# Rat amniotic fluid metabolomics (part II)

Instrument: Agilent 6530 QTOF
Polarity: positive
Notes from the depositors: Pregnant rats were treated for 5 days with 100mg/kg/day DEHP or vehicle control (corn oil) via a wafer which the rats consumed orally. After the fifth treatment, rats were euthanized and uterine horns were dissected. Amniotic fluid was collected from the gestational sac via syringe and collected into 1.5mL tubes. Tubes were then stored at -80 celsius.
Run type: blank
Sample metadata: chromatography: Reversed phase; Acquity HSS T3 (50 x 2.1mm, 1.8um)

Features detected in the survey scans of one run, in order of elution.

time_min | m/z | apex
12.57 | 312.218 | 4.7e3
12.58 | 312.067 | 5.2e3
12.67 | 143.996 | 5.6e3
12.68 | 299.112 | 8.1e3
12.73 | 681.850 | 2.2e4
12.73 | 482.734 | 9.1e3
12.73 | 501.709 | 5.2e3
12.73 | 691.587 | 4.6e3
12.73 | 676.669 | 4.4e3
12.73 | 553.475 | 4.2e3
12.73 | 908.802 | 3.9e3
12.73 | 691.339 | 3.6e3
12.73 | 687.590 | 3.5e3
12.74 | 553.671 | 4.0e3
12.74 | 553.267 | 3.7e3
12.76 | 735.677 | 7.2e3
12.77 | 552.258 | 2.5e4
12.77 | 552.009 | 2.0e4
12.77 | 730.355 | 8.4e3
12.77 | 556.001 | 4.8e3
12.77 | 442.009 | 4.5e3
12.77 | 548.514 | 3.8e3
12.77 | 441.808 | 3.7e3
12.77 | 556.252 | 4.8e3
12.77 | 553.008 | 3.8e3
12.85 | 302.234 | 9.4e3
12.87 | 720.367 | 4.7e3
12.89 | 492.229 | 1.5e4
12.93 | 791.794 | 7.6e3
12.94 | 655.530 | 2.8e4
12.94 | 655.730 | 2.7e4
12.94 | 819.164 | 2.5e4
12.94 | 819.414 | 2.5e4
12.94 | 818.915 | 1.4e4
12.94 | 656.130 | 1.2e4
12.94 | 791.994 | 9.2e3
12.94 | 792.194 | 7.2e3
12.94 | 663.319 | 5.5e3
12.94 | 792.394 | 5.3e3
12.95 | 655.929 | 1.9e4
12.95 | 655.331 | 1.5e4
12.95 | 663.119 | 5.0e3
12.95 | 663.520 | 4.1e3
12.95 | 989.745 | 3.7e3
13.00 | 332.243 | 5.6e3
13.00 | 225.112 | 4.1e3
13.01 | 143.994 | 4.9e3
13.02 | 314.233 | 3.6e3
13.04 | 138.034 | 1.7e4
13.05 | 191.107 | 1.6e4
13.05 | 275.061 | 1.3e4
13.05 | 254.140 | 1.0e4
13.05 | 158.547 | 6.6e3
13.05 | 237.114 | 5.0e3
13.05 | 129.027 | 3.8e3
13.06 | 307.088 | 2.1e4
13.06 | 205.122 | 1.5e4
13.06 | 240.160 | 1.5e4
13.06 | 321.066 | 6.2e3
13.06 | 159.116 | 3.6e3
13.09 | 591.318 | 7.5e3
13.16 | 332.071 | 1.4e4
13.18 | 593.334 | 5.1e3
13.18 | 302.232 | 4.5e3
13.19 | 177.125 | 3.7e3
13.22 | 609.327 | 3.5e3
13.35 | 237.103 | 1.7e4
13.41 | 595.351 | 5.9e3
13.43 | 383.186 | 3.6e3
13.44 | 369.145 | 1.2e4
13.44 | 361.202 | 6.5e3
13.44 | 168.984 | 3.6e3
13.52 | 347.162 | 2.0e4
13.52 | 236.072 | 6.2e3
13.55 | 643.659 | 4.7e3
13.55 | 946.010 | 4.7e3
13.56 | 483.246 | 1.0e4
13.56 | 482.996 | 1.0e4
13.56 | 601.961 | 4.1e3
13.66 | 648.285 | 1.2e4
13.66 | 858.391 | 1.0e4
13.67 | 851.064 | 1.6e4
13.67 | 464.219 | 1.0e4
13.67 | 863.714 | 5.7e3
13.67 | 648.034 | 8.4e3
13.69 | 314.233 | 7.5e3
13.72 | 583.295 | 8.2e3
13.72 | 728.620 | 7.7e3
13.72 | 583.696 | 4.3e3
13.73 | 728.869 | 1.1e4
13.73 | 583.496 | 7.7e3
13.73 | 583.097 | 5.0e3
13.76 | 225.113 | 5.8e3
13.83 | 143.998 | 5.6e3
13.97 | 347.160 | 2.2e4
13.97 | 369.143 | 4.4e3
14.02 | 565.263 | 3.7e3
14.07 | 315.134 | 7.3e3
14.07 | 689.594 | 4.6e3
14.08 | 689.842 | 5.9e3
14.08 | 128.019 | 4.9e3
14.09 | 148.534 | 6.6e3
14.10 | 337.106 | 6.3e3
14.11 | 502.296 | 6.4e3
14.14 | 683.643 | 7.8e3
14.15 | 670.995 | 8.2e3
14.15 | 512.984 | 7.4e3
14.15 | 678.322 | 5.9e3
14.16 | 670.991 | 9.0e3
14.16 | 513.233 | 7.6e3
14.17 | 209.116 | 3.8e3
14.17 | 241.142 | 5.8e3
14.20 | 338.232 | 4.0e3
14.21 | 248.168 | 4.6e3
14.22 | 277.107 | 4.0e3
14.24 | 310.143 | 7.0e3
14.27 | 287.126 | 8.2e3
14.27 | 172.563 | 4.5e3
14.27 | 264.136 | 4.3e3
14.28 | 265.145 | 1.2e4
14.28 | 151.075 | 5.6e3
14.28 | 247.133 | 5.1e3
14.29 | 304.264 | 5.8e3
14.32 | 197.115 | 5.9e3
14.32 | 922.010 | 1.1e4
14.41 | 143.995 | 6.8e3
14.42 | 213.146 | 5.9e3
14.43 | 314.234 | 2.4e4
14.43 | 314.233 | 2.5e4
14.45 | 563.246 | 4.2e3
14.48 | 315.135 | 8.4e3
14.53 | 182.118 | 6.7e3
14.57 | 261.111 | 1.4e4
14.60 | 301.142 | 4.4e3
14.63 | 358.259 | 7.2e3
14.64 | 191.164 | 3.8e3
14.70 | 238.178 | 4.5e3
14.73 | 321.132 | 5.5e3
14.75 | 143.995 | 6.6e3
14.76 | 284.092 | 3.9e3
14.77 | 389.164 | 5.4e3
14.79 | 127.985 | 4.8e3
14.91 | 277.142 | 4.0e3
14.98 | 209.116 | 6.6e3
14.99 | 132.003 | 4.9e3
15.00 | 177.056 | 6.6e3
15.07 | 172.977 | 2.2e4
15.09 | 151.557 | 4.3e3
15.10 | 307.086 | 3.7e3
15.12 | 657.684 | 4.0e3
15.18 | 490.208 | 5.5e3
15.20 | 273.110 | 1.8e4
15.21 | 233.118 | 5.1e3
15.27 | 158.154 | 1.8e4
15.27 | 180.136 | 1.7e4
15.30 | 142.967 | 6.6e3
15.30 | 168.985 | 4.3e3
15.31 | 419.176 | 5.0e3
15.32 | 186.989 | 3.8e3
15.33 | 259.131 | 2.5e4
15.34 | 328.249 | 2.1e4
15.35 | 254.176 | 5.6e3
15.36 | 616.256 | 3.6e3
15.37 | 583.254 | 4.4e3
15.38 | 413.138 | 9.2e3
15.38 | 480.174 | 8.6e3
15.39 | 448.147 | 5.7e3
15.40 | 489.174 | 2.2e4
15.42 | 271.206 | 1.3e4
15.48 | 328.249 | 1.1e4
15.48 | 310.108 | 7.8e3
15.50 | 96.962 | 4.6e3
15.53 | 265.177 | 4.7e3
15.54 | 251.128 | 3.7e3
15.63 | 374.025 | 6.8e3
15.63 | 186.987 | 4.0e3
15.65 | 439.196 | 3.6e3
15.69 | 247.130 | 3.5e3
15.71 | 320.081 | 1.6e4
15.71 | 139.051 | 9.6e3
15.71 | 130.534 | 7.9e3
15.72 | 260.082 | 2.7e4
15.72 | 325.060 | 2.4e4
15.72 | 279.056 | 1.8e4
15.72 | 241.108 | 1.6e4
15.72 | 326.050 | 1.2e4
15.72 | 151.539 | 7.6e3
15.72 | 110.009 | 7.5e3
15.72 | 285.072 | 5.9e3
15.72 | 380.131 | 5.4e3
15.73 | 118.036 | 1.5e4
15.73 | 519.155 | 1.2e4
15.73 | 336.054 | 8.6e3
15.73 | 759.253 | 4.1e3
15.75 | 255.083 | 1.6e4
15.75 | 509.149 | 1.6e4
15.75 | 255.581 | 4.2e3
15.76 | 277.142 | 1.3e4
15.76 | 739.242 | 4.7e3
15.77 | 274.184 | 5.6e3
